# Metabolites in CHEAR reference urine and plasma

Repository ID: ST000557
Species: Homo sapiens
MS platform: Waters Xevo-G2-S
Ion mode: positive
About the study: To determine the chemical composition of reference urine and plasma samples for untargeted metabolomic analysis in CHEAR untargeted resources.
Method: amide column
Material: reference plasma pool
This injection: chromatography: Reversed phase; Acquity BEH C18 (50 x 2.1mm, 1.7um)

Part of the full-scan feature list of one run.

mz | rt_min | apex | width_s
1074.175 | 2.87 | 2.9e2 | 5
962.336 | 2.87 | 2.8e2 | 6
558.630 | 2.87 | 2.4e2 | 6
486.631 | 2.87 | 1.7e2 | 5
960.315 | 2.89 | 1.4e3 | 7
312.776 | 2.89 | 9.1e2 | 8
1012.282 | 2.89 | 8.6e2 | 6
196.866 | 2.89 | 7.3e2 | 9
80.949 | 2.89 | 7.2e2 | 16
1190.139 | 2.89 | 6.1e2 | 7
898.393 | 2.89 | 5.8e2 | 7
1190.205 | 2.89 | 5.1e2 | 5
836.408 | 2.89 | 4.0e2 | 6
370.738 | 2.89 | 3.9e2 | 7
1014.229 | 2.89 | 2.8e2 | 6
370.757 | 2.89 | 2.6e2 | 7
82.946 | 2.89 | 2.5e2 | 10
198.864 | 2.91 | 6.5e2 | 9
215.020 | 2.91 | 5.4e2 | 5
316.945 | 2.92 | 6.5e2 | 10
305.151 | 2.94 | 8.2e2 | 6
507.329 | 2.94 | 4.0e2 | 8
132.102 | 2.96 | 1.6e3 | 5
217.101 | 2.96 | 9.6e2 | 6
349.174 | 2.96 | 7.2e2 | 4
316.930 | 2.96 | 5.3e2 | 6
261.143 | 2.96 | 3.3e2 | 8
384.926 | 2.96 | 2.3e2 | 5
176.064 | 2.97 | 1.4e3 | 6
337.108 | 2.97 | 4.1e2 | 7
383.121 | 2.99 | 1.4e3 | 7
352.901 | 2.99 | 8.5e2 | 9
383.095 | 2.99 | 5.1e2 | 10
439.039 | 3.01 | 8.9e2 | 11
272.956 | 3.01 | 4.2e2 | 6
410.854 | 3.01 | 3.2e2 | 7
249.073 | 3.02 | 9.3e2 | 9
427.011 | 3.02 | 3.1e2 | 8
597.007 | 3.02 | 2.9e2 | 7
348.969 | 3.04 | 1.0e3 | 5
348.984 | 3.04 | 7.3e2 | 6
556.270 | 3.04 | 3.5e2 | 11
574.913 | 3.06 | 3.9e2 | 7
225.030 | 3.08 | 9.5e2 | 11
90.977 | 3.08 | 8.4e2 | 23
420.870 | 3.08 | 6.6e2 | 8
556.867 | 3.08 | 4.9e2 | 13
552.923 | 3.08 | 3.0e2 | 11
169.987 | 3.09 | 1.4e3 | 5
420.902 | 3.09 | 6.3e2 | 11
484.937 | 3.09 | 5.1e2 | 10
416.937 | 3.09 | 4.9e2 | 18
564.972 | 3.09 | 4.2e2 | 7
252.073 | 3.09 | 3.7e2 | 6
410.865 | 3.09 | 3.4e2 | 8
498.903 | 3.11 | 1.4e3 | 16
566.887 | 3.11 | 1.3e3 | 8
420.878 | 3.11 | 1.1e3 | 10
692.832 | 3.11 | 6.9e2 | 4
218.920 | 3.11 | 6.9e2 | 17
497.002 | 3.11 | 4.0e2 | 12
828.808 | 3.11 | 3.5e2 | 8
626.843 | 3.11 | 2.5e2 | 5
194.024 | 3.13 | 1.1e3 | 5
294.942 | 3.13 | 1.0e3 | 16
634.877 | 3.13 | 6.7e2 | 16
361.027 | 3.13 | 6.6e2 | 8
624.840 | 3.13 | 5.7e2 | 12
252.066 | 3.13 | 5.4e2 | 14
702.866 | 3.13 | 5.1e2 | 12
410.848 | 3.13 | 5.0e2 | 7
354.892 | 3.13 | 3.2e2 | 10
760.834 | 3.15 | 4.8e2 | 8
261.131 | 3.16 | 1.6e3 | 17
217.103 | 3.16 | 1.0e3 | 13
551.350 | 3.16 | 8.4e2 | 5
294.936 | 3.16 | 6.8e2 | 18
481.262 | 3.16 | 6.6e2 | 9
348.945 | 3.16 | 4.8e2 | 10
258.979 | 3.18 | 1.3e3 | 7
437.240 | 3.18 | 8.0e2 | 8
140.073 | 3.18 | 7.1e2 | 5
431.979 | 3.18 | 5.6e2 | 5
72.083 | 3.18 | 4.7e2 | 5
164.930 | 3.18 | 4.6e2 | 7
727.491 | 3.18 | 3.0e2 | 4
349.184 | 3.20 | 1.5e3 | 8
326.967 | 3.20 | 8.0e2 | 19
228.020 | 3.20 | 7.7e2 | 6
551.360 | 3.20 | 7.1e2 | 14
431.997 | 3.20 | 3.7e2 | 6
567.965 | 3.22 | 6.8e2 | 6
499.973 | 3.22 | 6.6e2 | 6
595.376 | 3.22 | 6.2e2 | 12
507.331 | 3.22 | 5.9e2 | 4
136.048 | 3.22 | 3.2e2 | 8
158.962 | 3.23 | 1.6e3 | 12
358.971 | 3.23 | 5.5e2 | 11
393.195 | 3.23 | 3.2e2 | 8
158.965 | 3.25 | 1.5e3 | 18
337.107 | 3.25 | 5.7e2 | 10
415.035 | 3.25 | 5.4e2 | 7
305.159 | 3.27 | 1.4e3 | 9
430.927 | 3.27 | 1.1e3 | 16
229.145 | 3.27 | 8.8e2 | 10
797.909 | 3.27 | 8.0e2 | 13
593.912 | 3.28 | 1.3e3 | 11
458.965 | 3.28 | 1.2e3 | 4
362.020 | 3.28 | 1.1e3 | 7
593.046 | 3.28 | 1.1e3 | 5
526.958 | 3.28 | 4.6e2 | 11
349.178 | 3.30 | 1.2e3 | 6
165.054 | 3.30 | 8.6e2 | 4
603.977 | 3.30 | 7.4e2 | 4
865.892 | 3.30 | 5.4e2 | 10
683.439 | 3.30 | 4.9e2 | 14
346.029 | 3.32 | 9.9e2 | 7
651.894 | 3.32 | 9.0e2 | 14
261.122 | 3.32 | 5.6e2 | 7
515.930 | 3.32 | 5.5e2 | 7
593.894 | 3.32 | 5.1e2 | 7
556.259 | 3.32 | 4.1e2 | 9
729.880 | 3.32 | 4.0e2 | 9
855.873 | 3.32 | 4.0e2 | 7
797.862 | 3.32 | 3.9e2 | 7
1090.893 | 3.32 | 3.5e2 | 4
1014.922 | 3.32 | 3.3e2 | 5
1190.880 | 3.32 | 3.3e2 | 10
919.901 | 3.32 | 2.7e2 | 5
757.005 | 3.33 | 1.6e3 | 10
729.899 | 3.33 | 1.1e3 | 12
1096.909 | 3.33 | 7.0e2 | 11
1124.912 | 3.33 | 5.3e2 | 5
819.965 | 3.33 | 5.0e2 | 6
814.948 | 3.33 | 4.4e2 | 7
754.991 | 3.33 | 4.1e2 | 8
337.101 | 3.33 | 4.0e2 | 10
1112.925 | 3.33 | 2.8e2 | 10
447.931 | 3.35 | 1.6e3 | 13
347.011 | 3.35 | 1.6e3 | 4
593.956 | 3.35 | 1.5e3 | 12
734.938 | 3.35 | 1.5e3 | 8
1101.980 | 3.35 | 1.3e3 | 7
668.970 | 3.35 | 1.3e3 | 10
729.912 | 3.35 | 1.2e3 | 14
814.917 | 3.35 | 1.0e3 | 10
1079.979 | 3.35 | 9.9e2 | 6
625.962 | 3.35 | 9.4e2 | 12
1191.925 | 3.35 | 8.6e2 | 10
757.986 | 3.35 | 7.6e2 | 5
944.876 | 3.35 | 7.0e2 | 8
735.022 | 3.35 | 6.9e2 | 8
882.880 | 3.35 | 5.5e2 | 8
960.927 | 3.35 | 5.0e2 | 6
886.877 | 3.35 | 5.0e2 | 10
876.914 | 3.35 | 4.6e2 | 11
1083.892 | 3.35 | 3.9e2 | 7
926.921 | 3.35 | 3.5e2 | 7
884.907 | 3.35 | 3.3e2 | 9
302.018 | 3.37 | 1.4e3 | 9
669.001 | 3.37 | 1.4e3 | 8
603.987 | 3.37 | 9.8e2 | 7
886.933 | 3.37 | 9.3e2 | 10
137.988 | 3.37 | 9.0e2 | 8
1124.005 | 3.37 | 8.4e2 | 5
954.871 | 3.37 | 7.2e2 | 9
944.895 | 3.37 | 5.8e2 | 10
661.887 | 3.37 | 5.7e2 | 5
1102.950 | 3.37 | 5.6e2 | 8
732.977 | 3.37 | 5.4e2 | 7
1192.907 | 3.37 | 5.3e2 | 6
1070.926 | 3.37 | 4.1e2 | 8
583.880 | 3.37 | 4.1e2 | 11
858.937 | 3.37 | 3.9e2 | 10
884.942 | 3.37 | 3.8e2 | 6
892.967 | 3.37 | 3.5e2 | 10
1154.856 | 3.37 | 3.2e2 | 8
515.919 | 3.38 | 1.4e3 | 10
824.973 | 3.38 | 1.3e3 | 6
818.966 | 3.38 | 1.2e3 | 10
1123.934 | 3.38 | 1.2e3 | 10
954.912 | 3.38 | 1.1e3 | 11
886.915 | 3.38 | 1.0e3 | 13
1124.952 | 3.38 | 9.6e2 | 10
691.001 | 3.38 | 9.4e2 | 8
1123.898 | 3.38 | 9.4e2 | 6
110.020 | 3.38 | 8.6e2 | 10
581.992 | 3.38 | 7.5e2 | 7
391.979 | 3.38 | 7.2e2 | 12
449.930 | 3.38 | 7.1e2 | 11
1191.974 | 3.38 | 6.9e2 | 6
970.933 | 3.38 | 5.9e2 | 8
992.961 | 3.38 | 5.8e2 | 6
137.983 | 3.38 | 5.5e2 | 12
1181.909 | 3.38 | 5.4e2 | 9
690.971 | 3.38 | 5.3e2 | 6
1058.009 | 3.38 | 5.1e2 | 7
1101.907 | 3.38 | 4.9e2 | 8
954.959 | 3.38 | 4.7e2 | 5
1164.889 | 3.38 | 4.5e2 | 9
